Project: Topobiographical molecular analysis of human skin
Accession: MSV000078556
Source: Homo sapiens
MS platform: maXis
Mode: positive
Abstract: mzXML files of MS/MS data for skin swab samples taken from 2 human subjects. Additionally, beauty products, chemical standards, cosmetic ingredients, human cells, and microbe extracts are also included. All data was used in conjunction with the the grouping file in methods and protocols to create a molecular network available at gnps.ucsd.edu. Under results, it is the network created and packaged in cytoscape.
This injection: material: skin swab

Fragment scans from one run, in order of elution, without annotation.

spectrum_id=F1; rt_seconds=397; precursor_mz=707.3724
|mass|int|
|:-:|:-:|
|707.3640|100|
|587.4127|31|
|606.4228|29|
|607.4386|22|
|605.4222|18|
|627.4722|18|
|703.5394|13|
|628.4700|13|
|375.2500|12|
|275.1982|10|
|309.1888|10|
|309.1294|9|
|588.4186|9|
|704.5411|8|
|311.1952|7|
|368.2021|7|
|253.1992|6|
|266.1565|6|
|345.2135|6|
|414.0847|6|
|151.0378|6|
|263.1675|6|
$$$$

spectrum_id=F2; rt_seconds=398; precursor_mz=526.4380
|mass|int|
|:-:|:-:|
|509.4063|100|
|526.4301|61|
|327.2009|46|
|510.4057|41|
|177.1154|20|
|507.3688|18|
|511.4020|17|
|315.2893|14|
|109.1031|13|
|149.0967|12|
|309.1922|11|
|268.1072|11|
|107.0903|10|
|166.0947|10|
|217.2010|10|
|321.1819|10|
|371.1990|10|
|384.7579|10|
|99.0421|9|
|135.1196|9|
|474.3680|9|
|514.5072|9|
$$$$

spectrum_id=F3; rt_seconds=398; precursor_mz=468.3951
|mass|int|
|:-:|:-:|
|451.3619|100|
|452.3648|34|
|283.1744|28|
|468.3919|22|
|133.0863|18|
|257.2491|15|
|301.2725|10|
|451.2979|7|
|119.0839|6|
|169.1942|6|
|177.1093|6|
|195.1230|6|
|265.1620|6|
|370.7446|6|
|362.2255|6|
|453.3621|6|
|411.7969|5|
|117.0946|5|
|258.2798|5|
|339.2479|5|
|363.2310|5|
|419.3241|4|
$$$$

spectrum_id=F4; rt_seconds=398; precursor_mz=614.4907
|mass|int|
|:-:|:-:|
|614.4835|100|
|597.4564|51|
|265.1595|14|
|177.1576|12|
|415.2574|10|
|599.4510|10|
|93.0705|8|
|173.1567|8|
|230.1428|8|
|248.2066|8|
|421.3581|8|
|580.0435|8|
|598.4548|8|
|140.1462|8|
|409.2440|8|
|133.0868|7|
|221.1339|7|
|253.1391|7|
|608.9866|7|
|231.1948|7|
|311.2513|7|
|559.2747|7|
$$$$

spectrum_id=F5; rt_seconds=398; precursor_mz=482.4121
|mass|int|
|:-:|:-:|
|465.3795|100|
|283.1770|45|
|482.4067|35|
|466.3830|32|
|133.0872|20|
|177.1646|13|
|177.1112|12|
|284.1758|12|
|315.2831|11|
|459.2715|9|
|195.1214|8|
|449.3313|8|
|221.1378|8|
|359.3292|8|
|395.2132|7|
|327.1994|6|
|432.8130|6|
|116.1087|6|
|271.2626|6|
|377.2180|6|
|377.3284|6|
|217.1307|5|
$$$$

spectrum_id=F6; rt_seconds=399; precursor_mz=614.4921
|mass|int|
|:-:|:-:|
|597.4602|100|
|315.2847|38|
|598.4617|26|
|133.0848|22|
|177.1097|22|
|371.2423|20|
|599.4669|20|
|161.1157|18|
|316.3027|18|
|315.1922|17|
|353.1676|17|
|501.7974|17|
|187.1492|16|
|612.5784|16|
|141.1176|15|
|221.1421|15|
|338.1043|15|
|111.1164|14|
|117.0920|14|
|118.0340|14|
|265.1530|14|
|271.2645|14|
$$$$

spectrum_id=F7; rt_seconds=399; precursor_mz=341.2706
|mass|int|
|:-:|:-:|
|341.2661|100|
|163.0720|12|
|339.2462|8|
|323.2590|5|
|222.1514|4|
|187.0350|4|
|151.9971|4|
|175.1601|4|
|117.0554|4|
|227.1187|3|
|230.1338|3|
|145.0175|3|
|230.0916|3|
|323.2269|3|
|338.2198|3|
|121.1029|3|
|131.0036|3|
|146.9729|3|
|221.0889|3|
|299.1568|3|
|300.9245|3|
|107.1002|3|
$$$$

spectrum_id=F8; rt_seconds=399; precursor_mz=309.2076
|mass|int|
|:-:|:-:|
|309.2047|100|
|237.2118|17|
|121.1000|13|
|219.2111|12|
|283.1673|9|
|289.1909|9|
|107.0846|8|
|111.0828|7|
|222.1544|7|
|119.0818|7|
|153.1661|7|
|195.1754|7|
|299.1235|7|
|156.1404|6|
|249.1867|6|
|135.1165|6|
|135.0426|6|
|307.1502|6|
|149.1369|5|
$$$$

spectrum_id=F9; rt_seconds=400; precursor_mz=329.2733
|mass|int|
|:-:|:-:|
|219.2116|100|
|237.2219|95|
|311.2584|65|
|121.1015|31|
|135.1165|28|
|238.2240|21|
|220.2145|19|
|312.2610|17|
|255.2319|15|
|149.1321|12|
|137.1340|12|
|163.1471|10|
|109.1016|10|
|125.0962|7|
|123.1151|7|
|111.1159|6|
|129.0918|6|
|329.2699|6|
|95.0857|5|
|97.1021|5|
|119.0855|5|
|93.0709|5|
$$$$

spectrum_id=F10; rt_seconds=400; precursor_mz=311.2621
|mass|int|
|:-:|:-:|
|309.2038|100|
|121.1018|81|
|219.2110|73|
|237.2211|72|
|111.0798|59|
|181.1545|56|
|95.0849|51|
|123.1193|46|
|309.1349|37|
|93.0697|35|
|124.1212|32|
|135.0507|31|
|238.2110|31|
|129.0584|30|
|137.1320|30|
|163.1521|30|
|230.1880|30|
|278.1877|30|
|109.0987|28|
|112.1182|28|
|275.2443|28|
|187.1492|27|
$$$$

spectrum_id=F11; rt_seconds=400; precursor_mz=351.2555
|mass|int|
|:-:|:-:|
|151.0981|100|
|112.0295|96|
|349.1765|85|
|333.3013|75|
|334.3009|65|
|237.2209|63|
|309.2021|62|
|121.0380|60|
|230.1295|56|
|330.1874|56|
|231.1408|50|
|133.0871|46|
|349.2428|46|
|256.2421|44|
|315.1815|44|
|330.1585|44|
|97.9804|42|
|179.0440|42|
|335.2208|42|
|183.2154|40|
|161.1384|38|
|219.2127|38|
$$$$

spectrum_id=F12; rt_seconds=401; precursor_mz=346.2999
|mass|int|
|:-:|:-:|
|237.2217|100|
|311.2581|70|
|219.2114|67|
|230.1360|45|
|238.2247|29|
|135.1173|19|
|312.2576|15|
|329.2708|14|
|149.1264|13|
|223.0474|13|
|220.2158|12|
|107.0919|11|
|109.1006|11|
|185.1542|10|
|123.1166|10|
|121.1012|9|
|137.1313|9|
|97.0632|8|
|311.1842|7|
|255.2303|7|
|256.2353|6|
|283.1523|6|
$$$$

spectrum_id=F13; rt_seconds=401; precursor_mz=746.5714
|mass|int|
|:-:|:-:|
|746.5632|100|
|729.5368|30|
|133.0847|8|
|293.1984|7|
|731.5496|6|
|421.1704|6|
|547.3334|5|
|418.2866|5|
|730.5427|5|
|587.3928|5|
|125.0271|5|
|176.1561|5|
|315.2859|5|
|115.0507|4|
|147.1151|4|
|232.1014|4|
|255.2311|4|
|416.6861|4|
|741.9999|4|
|111.0828|4|
|183.2101|4|
|217.1571|4|
$$$$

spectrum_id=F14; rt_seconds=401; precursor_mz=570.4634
|mass|int|
|:-:|:-:|
|570.4581|100|
|553.4282|61|
|371.2241|29|
|133.0832|21|
|265.1635|17|
|183.2119|12|
|322.2482|11|
|554.4343|11|
|406.2612|10|
|239.1509|9|
|264.1698|9|
|271.2638|9|
|405.7565|9|
|151.1062|9|
|248.1283|9|
|409.7832|9|
|175.1443|8|
|337.2040|8|
|341.3091|8|
|467.3939|8|
|567.3733|8|
|149.0967|8|
$$$$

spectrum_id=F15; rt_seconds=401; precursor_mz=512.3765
|mass|int|
|:-:|:-:|
|348.2412|100|
|311.1922|50|
|112.0267|39|
|348.7410|39|
|510.4186|37|
|349.2544|34|
|509.4047|34|
|350.2426|29|
|223.0441|25|
|505.8625|25|
|293.1749|24|
|463.3452|22|
|506.8712|18|
|289.1766|17|
|414.7695|17|
|151.1160|17|
|368.2288|16|
|375.3437|15|
|111.1143|15|
|312.1922|15|
|372.7444|15|
|387.2344|15|
$$$$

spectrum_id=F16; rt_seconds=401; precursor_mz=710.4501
|mass|int|
|:-:|:-:|
|707.4913|100|
|708.4948|58|
|692.4320|24|
|307.1385|18|
|308.1396|12|
|309.1624|11|
|636.3990|11|
|311.2640|10|
|382.1820|8|
|708.3423|8|
|359.6986|7|
|548.8203|7|
|206.0426|7|
|384.1840|7|
|546.3313|7|
|113.9742|7|
|152.0045|7|
|188.0260|7|
|325.1491|7|
|637.4164|7|
|699.9435|7|
|178.0585|6|
$$$$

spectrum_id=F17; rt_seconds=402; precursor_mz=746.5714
|mass|int|
|:-:|:-:|
|746.5613|100|
|729.5397|18|
|133.0861|11|
|730.5363|9|
|418.2868|8|
|354.2259|7|
|731.5247|6|
|200.9701|6|
|232.0288|6|
|266.1609|6|
|416.8608|6|
|170.9364|6|
|181.1172|6|
|327.1959|6|
|351.2439|6|
|365.1376|6|
|411.3021|6|
|741.9515|6|
|182.9546|5|
|744.5622|5|
|175.1470|5|
|226.1520|5|
$$$$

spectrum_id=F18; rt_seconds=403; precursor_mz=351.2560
|mass|int|
|:-:|:-:|
|151.0967|100|
|183.2101|30|
|152.1020|26|
|333.3028|26|
|307.1182|23|
|291.1552|20|
|331.2722|20|
|230.1398|19|
|348.7455|19|
|133.0871|18|
|135.0807|18|
|311.2162|18|
|300.1973|17|
|349.2449|17|
|335.1882|16|
|142.9467|16|
|198.0971|16|
|268.9869|16|
|192.0714|15|
|219.2157|15|
|267.0893|15|
|278.0983|15|
$$$$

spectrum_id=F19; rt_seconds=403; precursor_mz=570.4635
|mass|int|
|:-:|:-:|
|553.4333|100|
|371.2288|85|
|554.4266|29|
|133.0845|27|
|183.2079|27|
|271.2598|25|
|161.1208|24|
|177.1105|23|
|221.1376|23|
|327.1967|20|
|568.4167|19|
|255.2377|17|
|243.1199|14|
|227.1786|14|
|372.2356|14|
|555.4370|14|
|556.4404|14|
|329.2128|13|
|443.8097|13|
|259.1145|13|
|317.7316|13|
|505.3308|13|
$$$$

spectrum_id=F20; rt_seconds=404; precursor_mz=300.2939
|mass|int|
|:-:|:-:|
|300.2895|100|
|283.2622|29|
|239.2361|27|
|123.1162|19|
|263.2354|18|
|282.2804|17|
|245.2283|16|
|109.1021|14|
|257.2426|10|
|161.1333|8|
|145.0882|8|
|285.2768|7|
|155.1432|7|
|193.1596|7|
|91.0549|6|
|241.2430|6|
|133.1145|6|
|137.0961|6|
|213.1617|6|
|243.2451|6|
|124.0907|5|
|183.1347|5|
$$$$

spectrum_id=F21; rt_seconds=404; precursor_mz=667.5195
|mass|int|
|:-:|:-:|
|351.2505|100|
|339.2509|64|
|352.2516|20|
|340.2524|18|
|506.3704|12|
|512.3719|10|
|348.2417|10|
|506.8709|9|
|311.1905|9|
|342.2399|9|
|341.2566|4|
|112.0255|4|
|293.1797|4|
|348.7425|4|
|349.2411|4|
|340.7506|3|
|337.1050|3|
|665.4676|3|
|329.2017|3|
|350.2703|3|
|311.2633|3|
|353.2603|3|
$$$$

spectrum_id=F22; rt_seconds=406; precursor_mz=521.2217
|mass|int|
|:-:|:-:|
|521.2139|100|
|357.2247|6|
|237.2224|4|
|385.1815|4|
|219.2059|4|
|105.0329|3|
|137.1310|3|
|357.7336|3|
|489.3513|3|
|329.2775|3|
|169.0311|3|
|358.2249|3|
|189.0004|3|
|387.1906|3|
|189.1672|2|
|518.3019|2|
|179.0975|2|
|519.3455|2|
|195.1169|2|
|355.2365|2|
|356.2387|2|
|389.2084|2|
$$$$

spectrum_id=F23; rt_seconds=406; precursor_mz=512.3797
|mass|int|
|:-:|:-:|
|177.0903|100|
|512.3754|54|
|348.7432|53|
|348.2404|50|
|311.1865|32|
|377.1924|18|
|499.2334|18|
|95.0856|16|
|495.3329|16|
|105.0364|16|
|221.1153|15|
|230.1356|15|
|293.1778|15|
|223.0509|15|
|311.2504|14|
|397.2733|13|
|385.2311|13|
|349.2397|13|
|509.4082|13|
|387.1872|12|
|509.3920|12|
|239.1477|11|
$$$$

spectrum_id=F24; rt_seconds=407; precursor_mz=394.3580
|mass|int|
|:-:|:-:|
|195.1230|100|
|377.3262|64|
|378.3324|27|
|133.0863|26|
|177.1120|12|
|183.2087|11|
|100.1193|8|
|392.2917|8|
|145.1035|8|
|148.1223|7|
|153.9692|7|
|196.1266|7|
|201.0460|7|
|227.2354|7|
|329.1801|7|
|147.1126|7|
|151.0132|7|
|231.1633|7|
|380.3684|7|
|99.9642|6|
|152.0920|6|
|357.3080|6|
$$$$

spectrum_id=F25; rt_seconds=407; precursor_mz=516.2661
|mass|int|
|:-:|:-:|
|177.0905|100|
|513.3558|46|
|105.0338|24|
|377.1954|20|
|514.3569|17|
|178.0932|9|
|399.2860|6|
|378.1963|6|
|457.3320|5|
|123.0430|5|
|297.1749|4|
|397.2756|4|
|321.1768|4|
|400.2987|3|
|398.2762|3|
|249.1459|3|
|499.3612|3|
|455.3112|3|
|106.0377|3|
|516.2640|3|
|499.2228|2|
|379.1974|2|
$$$$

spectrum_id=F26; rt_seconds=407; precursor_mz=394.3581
|mass|int|
|:-:|:-:|
|195.1231|100|
|377.3271|79|
|378.3308|31|
|151.0973|15|
|196.1251|12|
|133.0855|10|
|392.2993|9|
|347.1999|8|
|379.3290|8|
|191.0889|7|
|312.1343|7|
|119.0904|6|
|227.2084|6|
|264.1115|6|
|149.0286|6|
|366.2246|6|
|143.0893|6|
|173.1424|6|
|294.1173|6|
|297.1745|6|
|358.3132|6|
|105.0688|5|
$$$$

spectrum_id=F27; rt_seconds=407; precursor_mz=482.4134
|mass|int|
|:-:|:-:|
|465.3781|100|
|283.1761|39|
|241.2175|21|
|466.3790|18|
|315.2809|14|
|183.2111|14|
|223.2034|13|
|271.2654|13|
|205.1942|12|
|265.1642|10|
|181.1946|9|
|177.1138|9|
|436.2359|8|
|363.7898|7|
|195.1263|6|
|165.1224|6|
|227.0766|6|
|272.2705|6|
|171.1443|6|
|224.2113|6|
|361.7526|6|
|133.0869|5|
$$$$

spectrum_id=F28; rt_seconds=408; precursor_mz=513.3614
|mass|int|
|:-:|:-:|
|513.3539|100|
|177.0927|20|
|511.3477|7|
|105.0304|7|
|397.2733|7|
|123.0807|7|
|495.3746|6|
|377.1921|6|
|453.3400|6|
|185.1554|6|
|187.0023|6|
|134.0935|5|
|398.2684|5|
|217.9575|5|
|352.2414|5|
|414.7698|5|
|311.1915|5|
|455.3226|5|
|511.8227|5|
|166.0921|5|
|210.0412|5|
|263.1721|5|
$$$$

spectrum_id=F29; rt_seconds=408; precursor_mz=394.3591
|mass|int|
|:-:|:-:|
|195.1235|100|
|377.3252|65|
|378.3294|23|
|133.0845|22|
|177.1118|16|
|136.0738|12|
|392.2753|11|
|266.2645|10|
|253.1295|10|
|338.2137|10|
|93.0660|9|
|217.0339|9|
|217.1657|9|
|151.0966|8|
|181.0019|8|
|213.1633|8|
|379.2593|8|
|199.1505|8|
|377.3877|8|
|378.3964|8|
|392.3093|8|
|301.1141|8|
$$$$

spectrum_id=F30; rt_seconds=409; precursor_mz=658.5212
|mass|int|
|:-:|:-:|
|641.4837|100|
|642.4921|49|
|459.2806|35|
|133.0864|31|
|460.2944|24|
|339.2482|23|
|177.1114|20|
|337.1100|19|
|340.2420|17|
|655.4019|14|
|185.2149|13|
|348.7056|13|
|229.1425|12|
|282.2513|12|
|173.0979|11|
|193.0314|11|
|231.2117|11|
|272.2640|11|
|333.1963|11|
|461.2949|11|
|178.1160|11|
|183.2059|11|
$$$$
